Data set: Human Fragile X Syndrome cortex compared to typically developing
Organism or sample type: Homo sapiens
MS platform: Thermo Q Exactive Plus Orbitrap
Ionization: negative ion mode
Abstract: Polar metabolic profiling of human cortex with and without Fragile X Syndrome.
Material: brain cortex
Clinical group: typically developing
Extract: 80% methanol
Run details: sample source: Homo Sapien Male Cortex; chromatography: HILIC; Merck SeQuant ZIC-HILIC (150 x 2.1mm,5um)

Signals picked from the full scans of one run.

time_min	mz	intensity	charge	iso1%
4.78	131.053	3.7e4	-	-
4.78	164.091	3.2e4	-	-
4.80	170.996	1.5e5	-	-
4.80	164.080	4.7e4	-	-
4.80	452.106	4.0e4	1	22
4.80	164.139	3.2e4	-	-
4.80	166.065	3.2e4	-	-
4.81	461.190	4.0e4	-	-
4.83	191.075	1.4e5	-	-
4.83	165.068	6.4e4	-	-
4.83	189.003	4.6e4	-	-
4.83	123.901	4.4e4	-	-
4.83	112.016	3.9e4	-	-
4.83	111.023	3.6e4	-	-
4.83	164.048	3.5e4	-	-
4.83	103.998	3.5e4	-	-
4.83	164.094	3.1e4	-	-
4.83	555.239	6.1e4	-	-
4.85	216.087	7.4e4	-	-
4.85	351.133	6.9e4	-	-
4.85	448.103	6.6e4	-	-
4.85	180.066	6.4e4	-	-
4.85	169.061	6.2e4	-	-
4.85	113.023	5.7e4	-	-
4.85	175.061	5.0e4	-	-
4.85	204.064	4.7e4	-	-
4.85	107.024	3.4e4	-	-
4.85	146.060	3.2e4	-	-
4.85	433.105	9.5e4	-	-
4.87	265.044	2.1e5	-	-
4.87	156.066	1.9e5	-	-
4.87	148.006	1.8e5	-	-
4.87	274.112	1.5e5	-	-
4.87	430.123	1.2e5	1	17
4.87	434.088	9.2e4	-	-
4.87	198.113	8.7e4	-	-
4.87	392.078	6.3e4	-	-
4.87	509.114	4.5e4	1	26
4.87	144.029	4.3e4	-	-
4.87	140.034	3.8e4	-	-
4.87	148.043	3.6e4	-	-
4.87	120.011	3.5e4	-	-
4.87	413.132	3.4e4	-	-
4.87	281.019	3.3e4	-	-
4.90	494.122	1.6e5	-	-
4.90	110.024	1.2e5	-	-
4.90	481.194	1.0e5	-	-
4.90	431.179	9.3e4	-	-
4.90	196.134	5.4e4	-	-
4.90	188.985	5.3e4	-	-
4.90	152.034	5.1e4	-	-
4.90	140.071	4.7e4	-	-
4.90	173.008	4.6e4	-	-
4.90	112.016	4.3e4	-	-
4.90	413.168	4.1e4	-	-
4.90	145.013	3.7e4	-	-
4.90	138.055	3.6e4	-	-
4.90	709.019	3.3e4	-	-
4.90	541.223	3.1e4	-	-
4.90	434.142	1.9e5	1	22
4.90	454.150	6.8e4	1	15
4.90	569.254	6.8e4	-	-
4.92	244.065	2.5e5	1	14
4.92	164.064	1.2e5	-	-
4.92	200.056	9.0e4	-	-
4.92	100.039	5.8e4	-	-
4.92	84.008	4.5e4	-	-
4.92	400.136	3.2e4	-	-
4.92	410.088	3.1e4	-	-
4.93	591.106	3.4e4	-	-
4.95	196.028	2.8e5	-	-
4.95	417.163	1.9e5	1	18
4.95	163.039	1.5e5	-	-
4.95	204.033	5.0e4	-	-
4.95	588.145	3.7e4	1	27
4.95	509.153	2.9e4	1	23
4.95	422.088	1.1e5	1	21
4.97	443.108	2.6e5	1	21
4.97	135.044	1.8e5	-	-
4.97	322.092	1.5e5	-	-
4.97	129.018	1.3e5	-	-
4.97	416.168	5.9e4	-	-
4.97	119.049	4.5e4	-	-
4.97	217.052	3.6e4	-	-
4.97	161.064	3.5e4	-	-
4.99	83.024	3.3e5	-	-
4.99	132.056	3.2e5	-	-
4.99	180.013	3.0e5	-	-
4.99	109.040	3.0e5	-	-
4.99	145.051	2.9e5	-	-
4.99	82.028	1.7e5	-	-
4.99	91.029	1.6e5	-	-
4.99	148.051	1.3e5	-	-
4.99	122.033	1.1e5	-	-
4.99	191.019	1.0e5	-	-
4.99	447.174	9.4e4	-	-
4.99	150.066	9.0e4	-	-
4.99	108.019	7.0e4	-	-
4.99	110.035	6.9e4	-	-
4.99	179.017	5.6e4	-	-
4.99	178.024	3.9e4	-	-
4.99	126.030	3.8e4	-	-
4.99	228.088	3.1e4	-	-
5.00	480.113	5.1e4	1	23
5.02	401.083	2.0e5	1	14
5.02	245.078	1.7e5	-	-
5.02	279.068	1.6e5	1	12
5.02	120.056	1.5e5	-	-
5.02	121.040	1.5e5	-	-
5.02	105.045	1.2e5	-	-
5.02	171.066	1.1e5	-	-
5.02	130.040	1.1e5	-	-
5.02	425.014	1.0e5	-	-
5.02	215.128	5.8e4	-	-
5.02	178.025	5.5e4	-	-
5.02	150.022	5.5e4	-	-
5.02	114.018	5.3e4	-	-
5.02	86.023	4.8e4	-	-
5.02	94.029	4.7e4	-	-
5.02	93.008	4.5e4	-	-
5.02	443.141	3.1e4	-	-
5.02	390.116	3.3e4	-	-
5.02	278.072	3.2e4	-	-
5.04	167.034	9.3e4	-	-
5.04	406.093	5.1e4	1	43
5.04	559.104	5.0e4	-	-
5.04	141.091	4.7e4	-	-
5.04	174.040	3.8e4	-	-
5.04	339.071	3.4e4	-	-
5.05	288.090	8.4e4	-	-
5.06	123.044	2.8e5	1	11
5.06	340.083	2.6e5	-	-
5.06	206.049	1.1e5	-	-
5.06	404.131	9.0e4	-	-
5.06	202.060	7.5e4	-	-
5.06	96.976	5.4e4	-	-
5.06	436.071	4.8e4	-	-
5.06	148.043	4.7e4	-	-
5.07	437.068	1.8e5	1	17
5.09	135.024	2.2e5	-	-
5.09	200.061	2.2e5	-	-
5.09	253.131	1.9e5	1	18
5.09	135.023	6.1e4	-	-
5.09	229.052	5.9e4	-	-
5.09	166.065	4.8e4	-	-
5.09	333.094	3.7e4	-	-
5.11	135.081	7.1e4	-	-
5.11	213.186	5.9e4	-	-
5.11	372.105	5.6e4	-	-
5.11	162.957	4.6e4	-	-
5.11	411.105	4.3e4	-	-
5.11	343.085	3.0e4	-	-
5.11	187.125	2.9e4	-	-
5.12	374.157	3.3e4	-	-
5.14	89.032	2.1e5	-	-
5.14	343.095	1.3e5	1	13
5.14	135.046	7.1e4	-	-
5.14	124.039	6.0e4	-	-
5.14	92.042	4.7e4	-	-
5.14	222.044	4.3e4	-	-
5.14	174.096	3.3e4	-	-
5.16	172.957	1.5e5	-	-
5.16	220.008	1.0e5	-	-
5.16	320.044	9.4e4	-	-
5.16	220.146	5.7e4	-	-
5.16	131.083	5.0e4	-	-
5.16	153.991	3.9e4	-	-
5.16	342.099	3.9e4	-	-
5.16	157.126	3.5e4	-	-
5.16	235.076	3.1e4	-	-
5.18	244.130	2.7e5	-	-
5.18	135.039	8.9e4	-	-
5.18	135.020	5.8e4	-	-
5.18	175.010	5.5e4	-	-
5.18	473.054	4.7e4	-	-
5.18	242.220	4.4e4	-	-
5.18	718.029	4.1e4	-	-
5.18	227.165	3.6e4	-	-
5.18	311.223	3.1e4	-	-
5.21	199.072	2.0e5	-	-
5.21	158.015	7.5e4	-	-
5.21	248.060	3.0e4	-	-
5.21	372.189	4.1e4	-	-
5.23	83.024	2.3e5	-	-
5.23	309.026	2.0e5	1	33
5.23	89.013	1.9e5	-	-
5.23	263.023	7.3e4	-	-
5.23	504.140	7.2e4	1	11
5.23	301.152	5.5e4	-	-
5.23	293.039	4.8e4	-	-
5.23	347.123	4.2e4	-	-
5.23	331.162	4.0e4	-	-
5.23	252.035	3.2e4	-	-
5.23	228.089	3.0e4	-	-
5.23	357.058	5.4e4	-	-
5.25	154.061	1.0e5	-	-
5.25	348.057	8.7e4	-	-
5.25	932.499	8.0e4	-	-
5.25	281.114	7.6e4	-	-
5.25	271.228	6.8e4	-	-
